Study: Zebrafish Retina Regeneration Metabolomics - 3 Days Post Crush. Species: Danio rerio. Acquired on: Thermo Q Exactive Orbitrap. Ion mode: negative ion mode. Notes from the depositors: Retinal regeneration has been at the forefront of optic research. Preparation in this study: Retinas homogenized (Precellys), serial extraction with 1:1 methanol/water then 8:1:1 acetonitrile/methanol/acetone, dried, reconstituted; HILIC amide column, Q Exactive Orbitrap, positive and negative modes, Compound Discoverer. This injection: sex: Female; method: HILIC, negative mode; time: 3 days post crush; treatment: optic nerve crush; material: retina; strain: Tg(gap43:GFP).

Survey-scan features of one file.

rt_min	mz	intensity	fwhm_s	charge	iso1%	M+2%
13.24	240.970	4.9e4	21	-	-	-
13.24	180.041	3.1e4	17	-	-	-
13.25	134.080	4.5e4	93	-	-	-
13.25	112.039	4.3e4	50	-	-	-
13.25	411.112	4.2e4	23	-	-	-
13.25	183.102	3.9e4	10	-	-	-
13.25	372.973	3.3e4	17	-	-	-
13.27	149.060	3.4e4	12	-	-	-
13.29	158.917	5.4e4	37	-	-	-
13.29	141.030	4.3e4	15	-	-	-
13.29	147.004	4.0e4	23	-	-	-
13.29	161.935	3.4e4	12	-	-	-
13.29	204.904	3.3e4	16	-	-	-
13.31	166.993	6.1e4	126	-	-	-
13.31	177.040	4.2e4	20	-	-	-
13.31	134.035	4.2e4	10	-	-	-
13.31	187.134	3.7e4	10	-	-	-
13.31	247.171	3.3e4	16	-	-	-
13.32	310.957	3.8e4	5	-	-	-
13.32	116.034	3.8e4	13	-	-	-
13.32	172.939	3.2e4	8	-	-	-
13.34	141.020	6.8e4	66	-	-	-
13.34	197.154	4.6e4	42	-	-	-
13.34	221.122	4.5e4	64	-	-	-
13.34	530.467	4.3e4	26	-	-	-
13.34	130.040	4.3e4	49	-	-	-
13.34	136.016	3.9e4	39	-	-	-
13.34	98.948	3.8e4	8	-	-	-
13.34	461.016	3.5e4	6	-	-	-
13.36	177.903	5.2e4	98	-	-	-
13.36	124.003	4.1e4	79	-	-	-
13.36	337.237	4.1e4	28	-	-	-
13.36	176.127	4.0e4	8	-	-	-
13.36	163.949	3.1e4	8	-	-	-
13.36	339.797	3.1e4	5	-	-	-
13.39	496.974	4.7e4	12	-	-	-
13.39	116.947	4.2e4	14	-	-	-
13.39	110.035	4.1e4	26	-	-	-
13.41	201.113	4.0e4	9	-	-	-
13.43	126.952	4.9e4	96	-	-	-
13.43	336.796	3.8e4	42	-	-	-
13.43	141.936	3.8e4	12	-	-	-
13.43	210.842	3.5e4	8	-	-	-
13.43	215.859	3.2e4	8	-	-	-
13.45	99.923	5.1e4	8	-	-	-
13.45	122.024	4.4e4	48	-	-	-
13.45	218.858	3.7e4	12	-	-	-
13.45	177.884	3.4e4	13	-	-	-
13.45	161.893	3.2e4	12	-	-	-
13.45	139.998	3.2e4	18	-	-	-
13.45	240.942	3.2e4	10	-	-	-
13.45	195.087	3.1e4	14	-	-	-
13.46	143.034	4.5e4	48	-	-	-
13.46	119.993	3.6e4	27	-	-	-
13.48	204.924	4.9e4	84	-	-	-
13.48	215.877	4.3e4	29	-	-	-
13.48	90.009	4.1e4	44	-	-	-
13.48	116.006	3.9e4	21	-	-	-
13.52	164.839	6.3e4	36	-	-	-
13.52	134.917	4.5e4	30	-	-	-
13.53	171.019	4.8e4	13	-	-	-
13.53	234.820	4.0e4	9	-	-	-
13.53	125.023	3.5e4	15	-	-	-
13.53	226.109	3.2e4	23	-	-	-
13.53	183.102	3.2e4	17	-	-	-
13.55	161.935	3.9e4	31	-	-	-
13.55	191.092	3.3e4	6	-	-	-
13.55	158.893	3.2e4	8	-	-	-
13.57	170.090	3.4e4	30	-	-	-
13.59	141.020	6.1e4	6	-	-	-
13.59	130.040	4.0e4	10	-	-	-
13.59	240.970	3.4e4	16	-	-	-
13.60	116.920	5.9e4	35	-	-	-
13.60	152.043	4.7e4	42	-	-	-
13.60	119.024	4.4e4	12	-	-	-
13.62	206.155	4.2e4	7	-	-	-
13.62	172.105	4.2e4	65	-	-	-
13.64	148.095	4.9e4	13	-	-	-
13.64	264.950	4.7e4	34	-	-	-
13.64	394.282	4.6e4	14	-	-	-
13.64	122.975	4.6e4	51	-	-	-
13.64	260.863	4.3e4	9	-	-	-
13.64	242.873	3.9e4	44	-	-	-
13.65	99.044	4.6e4	59	-	-	-
13.65	134.035	3.7e4	12	-	-	-
13.67	161.943	7.6e4	23	-	-	-
13.67	147.004	4.6e4	6	-	-	-
13.67	264.161	4.2e4	31	-	-	-
13.67	105.045	3.8e4	16	-	-	-
13.67	167.065	3.6e4	19	-	-	-
13.67	161.893	3.4e4	8	-	-	-
13.67	141.936	3.2e4	8	-	-	-
13.69	293.946	3.9e4	22	-	-	-
13.69	207.946	3.5e4	25	-	-	-
13.69	194.111	3.3e4	14	-	-	-
13.69	240.942	3.3e4	22	-	-	-
13.71	113.035	4.0e4	99	-	-	-
13.71	149.060	3.6e4	19	-	-	-
13.71	187.884	3.1e4	8	-	-	-
13.71	115.014	3.0e4	10	-	-	-
13.72	342.799	4.2e4	24	-	-	-
13.72	218.858	3.7e4	19	-	-	-
13.72	168.890	3.5e4	14	-	-	-
13.74	148.023	3.9e4	12	-	-	-
13.74	186.158	3.6e4	22	-	-	-
13.74	177.913	3.0e4	8	-	-	-
13.76	150.889	4.4e4	34	-	-	-
13.76	210.842	4.3e4	18	-	-	-
13.76	177.040	3.8e4	12	-	-	-
13.76	158.947	3.8e4	14	-	-	-
13.76	153.007	3.0e4	8	-	-	-
13.78	353.217	3.3e4	12	-	-	-
13.79	164.839	6.1e4	13	-	-	-
13.79	350.851	4.0e4	23	-	-	-
13.79	156.912	3.6e4	8	-	-	-
13.79	110.024	3.5e4	23	-	-	-
13.81	202.906	1.0e5	54	-	-	-
13.81	143.964	4.8e4	93	-	-	-
13.81	176.127	4.2e4	40	-	-	-
13.81	167.836	4.0e4	17	-	-	-
13.81	498.971	3.7e4	24	-	-	-
13.81	97.977	3.5e4	5	-	-	-
13.85	174.954	5.5e4	34	-	-	-
13.85	530.467	5.0e4	21	-	-	-
13.85	116.915	4.4e4	6	-	-	-
13.85	201.113	4.2e4	16	-	-	-
13.85	228.205	4.2e4	21	-	-	-
13.85	148.095	3.3e4	9	-	-	-
13.85	375.180	3.2e4	10	-	-	-
13.86	116.940	6.8e4	28	-	-	-
13.86	215.017	4.5e4	26	-	-	-
13.88	158.956	5.3e4	27	-	-	-
13.88	146.053	3.7e4	14	-	-	-
13.90	236.871	4.9e4	44	-	-	-
13.90	339.762	3.8e4	5	-	-	-
13.92	117.932	1.1e5	46	-	-	-
13.92	133.016	4.8e4	17	-	-	-
13.92	496.974	4.7e4	25	-	-	-
13.92	187.134	4.3e4	27	-	-	-
13.93	116.932	6.5e4	20	-	-	-
13.93	187.061	4.4e4	44	-	-	-
13.93	147.004	4.1e4	27	-	-	-
13.93	196.869	3.5e4	14	-	-	-
13.93	191.092	3.4e4	5	-	-	-
13.95	141.030	4.8e4	22	-	-	-
13.95	174.954	4.3e4	6	-	-	-
13.95	136.862	3.8e4	7	-	-	-
13.95	411.113	3.2e4	14	-	-	-
13.97	339.797	5.7e4	29	-	-	-
13.97	136.016	4.1e4	12	-	-	-
13.97	141.936	3.1e4	10	-	-	-
13.99	141.055	4.5e4	22	-	-	-
13.99	177.040	4.4e4	21	-	-	-
13.99	119.024	4.0e4	9	-	-	-
13.99	110.035	3.4e4	25	-	-	-
14.00	116.941	7.9e4	24	-	-	-
14.00	116.915	6.9e4	4	-	-	-
14.00	191.007	3.1e4	8	-	-	-
14.02	103.003	3.8e4	38	-	-	-
14.02	293.892	3.6e4	19	-	-	-
14.02	261.862	3.5e4	7	-	-	-
14.04	132.991	4.4e4	5	-	-	-
14.04	167.065	3.5e4	13	-	-	-
14.06	161.942	6.5e4	27	-	-	-
14.06	149.060	4.2e4	15	-	-	-
14.06	375.180	3.2e4	7	-	-	-
14.07	183.102	5.0e4	12	-	-	-
14.07	97.977	4.0e4	9	-	-	-
14.07	394.282	3.6e4	6	-	-	-
14.07	87.019	3.6e4	24	-	-	-
14.07	177.884	3.4e4	16	-	-	-
14.07	175.087	3.1e4	12	-	-	-
14.07	257.820	3.0e4	9	-	-	-
14.09	174.954	5.2e4	10	-	-	-
14.09	215.017	3.7e4	26	-	-	-
14.09	461.016	3.5e4	12	-	-	-
14.13	110.024	3.7e4	22	-	-	-
14.14	161.935	3.9e4	7	-	-	-
14.14	207.946	3.8e4	20	-	-	-
14.16	143.034	3.5e4	17	-	-	-
14.18	293.892	3.6e4	5	-	-	-
14.18	134.035	3.4e4	15	-	-	-
14.18	392.906	3.4e4	6	-	-	-
14.20	164.839	7.1e4	23	-	-	-
14.20	191.007	4.3e4	14	-	-	-
14.21	96.969	3.7e4	15	-	-	-
14.21	87.718	3.4e4	6	-	-	-
14.23	158.948	4.4e4	15	-	-	-
14.23	112.039	4.2e4	65	-	-	-
14.23	206.155	3.7e4	9	-	-	-
14.23	158.926	3.1e4	8	-	-	-
14.25	184.937	5.1e4	15	-	-	-
14.25	108.019	3.6e4	9	-	-	-
14.25	186.158	3.1e4	9	-	-	-
14.27	90.027	4.3e4	47	-	-	-
14.27	299.858	4.1e4	49	-	-	-
14.27	429.052	3.2e4	16	-	-	-
14.28	130.095	4.2e4	27	-	-	-
14.28	293.946	4.0e4	31	-	-	-
14.28	168.890	3.9e4	30	-	-	-
14.28	220.147	3.3e4	14	-	-	-
14.28	498.971	3.3e4	12	-	-	-
14.30	286.884	4.6e4	38	-	-	-
14.30	134.917	4.3e4	27	-	-	-
14.30	158.951	3.4e4	13	-	-	-
14.30	170.082	3.4e4	6	-	-	-
14.30	218.858	3.1e4	29	-	-	-
14.32	239.872	4.9e4	43	-	-	-
14.32	137.986	4.2e4	51	-	-	-
14.32	167.836	3.7e4	18	-	-	-
14.32	90.009	3.4e4	10	-	-	-
14.34	175.087	3.7e4	7	-	-	-
14.34	257.820	3.2e4	9	-	-	-
14.34	367.892	3.1e4	8	-	-	-
14.34	225.062	3.0e4	5	-	-	-
14.35	164.839	7.0e4	12	-	-	-
14.35	141.011	3.1e4	13	-	-	-
14.37	393.102	5.6e4	53	-	-	-
14.37	148.023	3.7e4	19	-	-	-
14.39	215.129	3.7e4	17	-	-	-
14.39	206.155	3.3e4	5	-	-	-
14.41	158.959	5.2e4	6	-	-	-
14.41	251.149	4.5e4	6	-	-	-
14.41	110.035	4.0e4	9	-	-	-
14.41	180.041	3.3e4	18	-	-	-
14.42	134.035	4.0e4	8	-	-	-
14.42	80.011	3.4e4	8	-	-	-
14.42	172.939	3.2e4	8	-	-	-
14.44	350.851	3.8e4	22	-	-	-
14.46	160.954	4.0e4	29	-	-	-
14.46	496.974	4.0e4	15	-	-	-
14.46	97.977	3.8e4	18	-	-	-
14.46	141.936	3.7e4	22	-	-	-
14.47	164.838	6.6e4	7	-	-	-
14.47	87.019	3.6e4	23	-	-	-
14.49	119.993	3.0e4	15	-	-	-
14.51	172.106	4.0e4	35	-	-	-
14.51	156.912	3.6e4	10	-	-	-
14.53	133.016	4.1e4	6	-	-	-
14.53	238.836	4.0e4	21	-	-	-
14.53	177.040	3.8e4	36	-	-	-
14.54	116.914	6.1e4	36	-	-	-
14.54	187.134	4.2e4	26	-	-	-
14.54	161.935	3.9e4	9	-	-	-
14.54	191.007	3.4e4	12	-	-	-
14.54	135.050	3.0e4	14	-	-	-
14.54	172.939	2.7e4	9	-	-	-
14.56	221.122	4.5e4	30	-	-	-
14.56	242.873	4.0e4	31	-	-	-
14.56	264.161	3.9e4	14	-	-	-
14.58	202.906	8.1e4	9	-	-	-
14.58	170.090	3.9e4	38	-	-	-
14.58	113.925	3.7e4	20	-	-	-
14.60	183.102	5.1e4	28	-	-	-
14.60	141.055	4.2e4	15	-	-	-
14.60	134.080	3.8e4	10	-	-	-
14.60	162.019	3.8e4	28	-	-	-
14.60	342.799	3.6e4	49	-	-	-
14.60	216.880	3.6e4	6	-	-	-
14.60	330.166	3.5e4	12	-	-	-
14.61	392.906	3.5e4	20	-	-	-
14.63	174.954	4.3e4	27	-	-	-
14.65	103.003	4.0e4	10	-	-	-
14.65	90.009	3.4e4	12	-	-	-
14.67	202.906	7.3e4	6	-	-	-
14.67	97.930	4.9e4	19	-	-	-
14.67	201.113	4.6e4	37	-	-	-
14.67	215.017	3.9e4	15	-	-	-
14.67	226.109	3.1e4	9	-	-	-
14.68	164.839	6.9e4	10	-	-	-
14.68	158.958	5.0e4	9	-	-	-
14.68	194.111	4.4e4	16	-	-	-
14.68	293.946	3.7e4	6	-	-	-
14.68	170.939	3.0e4	15	-	-	-
14.70	148.095	5.2e4	16	-	-	-
14.70	88.003	4.5e4	34	-	-	-
14.70	97.977	3.9e4	16	-	-	-
14.70	141.936	3.2e4	15	-	-	-
14.70	214.135	3.1e4	17	-	-	-
14.70	197.043	2.8e4	10	-	-	-
14.72	98.948	4.2e4	8	-	-	-
14.72	141.055	4.0e4	8	-	-	-
14.74	158.918	5.2e4	8	-	-	-
14.75	498.971	3.3e4	5	-	-	-
14.77	178.062	5.0e4	76	-	-	-
14.77	149.060	3.4e4	14	-	-	-
14.79	129.030	2.8e4	9	-	-	-
14.81	164.839	5.8e4	5	-	-	-
14.84	204.924	4.4e4	31	-	-	-
14.86	161.935	3.9e4	18	-	-	-
14.86	113.035	3.6e4	9	-	-	-
14.86	186.158	3.1e4	18	-	-	-
14.86	339.762	2.6e4	9	-	-	-
14.88	184.937	4.1e4	14	-	-	-
14.89	172.105	3.6e4	5	-	-	-
14.89	125.023	3.2e4	6	-	-	-
14.91	164.839	6.4e4	4	-	-	-
14.91	185.932	4.0e4	10	-	-	-
14.95	264.161	3.7e4	6	-	-	-
